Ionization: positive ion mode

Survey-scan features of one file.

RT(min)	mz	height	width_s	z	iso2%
4.20	1245.258	1.6e3	3	1	59
4.20	434.119	9.5e2	3	1	-
4.20	623.125	9.4e2	4	2	-
4.20	235.631	4.7e2	3	-	-
4.20	697.098	3.9e2	5	1	53
4.20	596.730	3.8e2	3	1	-
4.20	595.753	3.5e2	3	-	-
4.20	1839.436	3.0e2	3	1	86
4.20	596.917	3.0e2	3	2	-
4.20	918.141	2.9e2	3	1	-
4.20	1054.194	2.8e2	3	1	52
4.20	1243.262	2.8e2	3	1	-
4.20	648.086	2.5e2	4	1	20
4.20	1083.200	2.3e2	4	-	-
4.20	287.057	2.3e2	3	1	-
4.21	973.224	2.9e2	3	1	62
4.21	235.550	2.7e2	3	-	-
4.21	617.154	2.4e2	5	1	19
4.24	565.159	5.2e2	3	1	-
4.25	449.106	2.7e3	3	1	7
4.25	1099.201	4.2e2	3	1	66
4.25	546.058	4.0e2	3	1	50
4.25	692.119	2.8e2	3	-	-
4.25	587.087	2.3e2	2	-	-
4.27	1276.278	2.5e2	3	1	56
4.28	626.187	5.1e3	3	1	8
4.28	463.124	1.6e3	3	1	-
4.28	1305.286	6.8e2	2	1	62
4.28	653.136	6.3e2	3	2	-
4.28	727.110	4.0e2	3	1	-
4.28	647.167	3.6e2	3	-	-
4.28	1271.346	2.7e2	2	-	-
4.28	663.139	2.4e2	3	-	-
4.30	443.300	2.2e2	2	-	-
4.30	741.232	4.4e2	3	1	11
4.32	611.162	5.4e3	3	1	10
4.32	287.049	2.7e3	2	-	-
4.32	449.107	2.3e3	4	1	8
4.32	544.267	1.7e3	3	1	10
4.32	1277.252	1.4e3	3	1	59
4.32	667.087	1.2e3	3	1	48
4.32	288.059	7.7e2	3	-	-
4.32	633.149	6.7e2	3	-	-
4.32	953.143	3.6e2	3	1	45
4.32	664.080	3.5e2	3	-	-
4.32	665.087	3.2e2	3	1	-
4.32	649.123	2.9e2	3	1	-
4.32	1291.267	2.5e2	4	1	81
4.32	1275.253	2.1e2	3	1	-
4.33	381.035	5.6e2	4	1	48
4.35	514.256	1.4e3	3	1	8
4.42	383.144	1.3e3	3	1	9
4.42	160.045	2.2e2	3	-	-
4.42	365.118	2.1e2	4	-	-
4.43	681.173	2.0e2	2	1	-
4.46	535.004	2.2e2	3	-	-
4.47	160.077	2.6e2	3	1	-
4.53	677.128	2.8e2	6	-	-
4.54	347.169	4.8e2	3	-	-
4.55	580.176	7.5e3	4	1	8
4.55	433.096	6.0e3	3	-	-
4.55	434.118	3.2e3	4	-	-
4.55	1791.444	1.1e3	3	1	93
4.55	1213.269	9.8e2	4	1	56
4.55	435.127	8.1e2	4	-	-
4.55	579.876	6.2e2	2	-	-
4.55	1179.329	4.7e2	3	-	-
4.55	725.237	4.6e2	3	-	-
4.55	579.749	4.3e2	3	-	-
4.55	580.718	3.7e2	3	-	-
4.55	580.901	3.3e2	3	-	-
4.55	433.723	3.0e2	2	-	-
4.55	434.615	2.7e2	3	-	-
4.55	918.139	2.7e2	3	1	27
4.55	581.394	2.5e2	2	-	-
4.55	433.615	2.4e2	3	-	-
4.55	1211.272	2.3e2	4	1	-
4.55	581.886	2.1e2	3	-	-
4.56	1067.211	7.0e2	4	1	56
4.56	287.055	5.6e2	4	1	-
4.56	601.160	3.8e2	4	1	-
4.56	921.149	3.5e2	4	1	65
4.56	617.136	2.9e2	4	1	-
4.56	1064.202	2.2e2	4	1	-
4.57	530.064	7.9e2	6	1	52
4.57	676.124	7.1e2	7	-	-
4.57	678.122	3.3e2	6	1	-
4.57	571.092	3.2e2	6	1	47
4.57	681.103	2.9e2	5	1	50
4.57	717.151	2.4e2	6	-	-
4.59	468.252	3.5e2	4	1	-
4.63	609.182	5.9e3	3	1	11
4.63	463.122	2.6e3	3	1	12
4.63	560.075	3.7e2	4	1	55
4.66	438.235	2.7e3	3	-	-
4.66	439.245	9.7e2	3	1	-
4.68	558.285	6.6e2	3	1	-
4.69	498.261	1.8e3	4	1	9
4.71	347.001	4.0e2	3	-	-
4.71	348.998	2.2e2	3	-	-
4.72	528.273	1.3e3	3	1	9
4.74	355.119	3.5e2	3	1	5
4.76	468.249	1.9e3	3	1	8
4.82	903.155	2.4e2	3	-	-
4.83	1077.178	9.1e2	3	1	57
4.83	353.018	4.4e2	4	1	44
4.83	319.028	3.0e2	3	-	-
4.83	363.069	2.9e2	3	-	-
4.83	647.137	2.4e2	4	-	-
4.83	395.036	2.2e2	4	-	-
4.83	703.156	2.2e2	3	-	-
4.83	1417.265	2.1e2	3	1	-
4.84	737.092	2.5e3	3	1	46
4.84	207.053	1.9e3	2	-	-
4.84	208.070	7.3e2	4	1	-
4.84	394.045	7.0e2	4	-	-
4.84	340.078	6.6e2	3	-	-
4.84	225.076	6.0e2	3	1	-
4.84	438.035	4.7e2	4	1	48
4.84	397.012	3.9e2	5	-	-
4.84	735.092	3.6e2	3	1	-
4.84	231.977	3.4e2	8	1	41
4.84	341.085	3.3e2	4	1	-
4.84	396.040	3.1e2	5	-	-
4.84	175.040	3.1e2	3	-	-
4.84	339.072	2.8e2	3	-	-
4.84	1075.179	2.4e2	3	1	-
4.84	207.489	2.2e2	2	-	-
4.84	395.043	2.1e2	5	-	-
4.85	498.254	4.5e3	3	1	-
4.85	500.271	4.5e2	3	-	-
4.87	177.055	2.2e2	4	1	-
4.91	183.195	2.1e2	3	-	-
4.91	207.060	1.5e3	4	-	-
4.91	397.006	1.2e3	3	1	42
4.91	737.093	1.2e3	3	1	50
4.91	182.187	9.6e2	3	-	-
4.91	436.024	2.1e2	8	-	-
4.93	574.039	5.0e2	3	-	-
4.94	350.116	1.2e3	3	1	9
4.94	114.036	6.8e2	4	1	8
4.94	160.043	4.1e2	3	1	-
4.95	178.034	8.5e2	4	-	-
4.95	279.962	2.8e2	3	-	-
4.99	1060.429	8.1e2	3	1	21
5.00	736.317	3.8e2	3	1	-
5.01	573.276	3.2e2	3	1	12
5.06	474.044	2.7e2	3	-	-
5.07	479.121	2.9e2	3	-	-
5.24	747.334	3.3e2	4	1	18
5.36	465.101	2.3e2	3	1	-
5.37	575.181	3.4e2	2	1	-
5.39	898.371	4.1e2	4	1	19
5.52	722.298	1.6e3	4	1	13
5.53	720.284	2.1e2	3	1	-
5.54	457.209	2.5e2	4	1	-
5.63	202.126	4.6e2	3	1	6
5.67	603.286	1.2e3	4	1	12
5.67	777.343	2.9e2	4	1	17
5.67	649.289	3.0e2	3	1	18
5.68	665.288	4.6e2	3	1	14
5.70	369.119	4.5e2	3	1	-
5.71	457.208	2.4e2	4	1	-
5.88	739.325	1.4e3	4	1	-
5.88	758.299	7.0e2	6	1	17
5.88	774.274	3.9e2	5	1	24
5.88	739.020	2.9e2	4	-	-
5.88	763.763	2.4e2	3	-	-
5.88	1131.921	2.3e2	3	2	-
5.89	736.275	1.6e4	2	-	-
5.89	737.298	1.4e4	2	1	-
5.89	544.264	3.7e3	5	1	9
5.89	734.298	2.0e3	4	1	-
5.89	530.252	1.3e3	5	1	7
5.89	764.269	1.1e3	4	2	-
5.89	396.611	1.1e3	5	2	-
5.89	1471.627	1.0e3	3	1	41
5.89	193.048	7.5e2	5	1	-
5.89	397.610	5.6e2	5	2	-
5.89	768.306	5.5e2	4	1	-
5.89	736.958	4.0e2	3	-	-
5.89	1527.544	3.8e2	3	1	64
5.89	207.066	3.4e2	5	1	-
5.89	763.267	3.3e2	4	2	-
5.89	368.653	3.0e2	5	2	-
5.89	1493.608	2.8e2	4	1	47
5.89	784.301	2.7e2	6	1	20
5.89	395.610	2.1e2	4	2	-
5.89	750.293	5.6e2	5	1	-
5.89	752.304	2.7e2	6	1	-
5.90	749.268	2.1e2	4	2	-
5.91	706.301	3.7e3	4	1	11
5.91	514.255	2.2e2	5	1	-
5.92	676.294	2.6e2	4	1	-
5.92	514.261	2.2e2	5	1	-
5.93	635.279	2.3e2	3	-	-
5.97	355.118	2.8e2	4	1	-
5.97	325.108	2.7e2	4	1	-
6.23	750.330	1.6e3	4	1	13
6.26	543.213	2.5e2	8	-	-
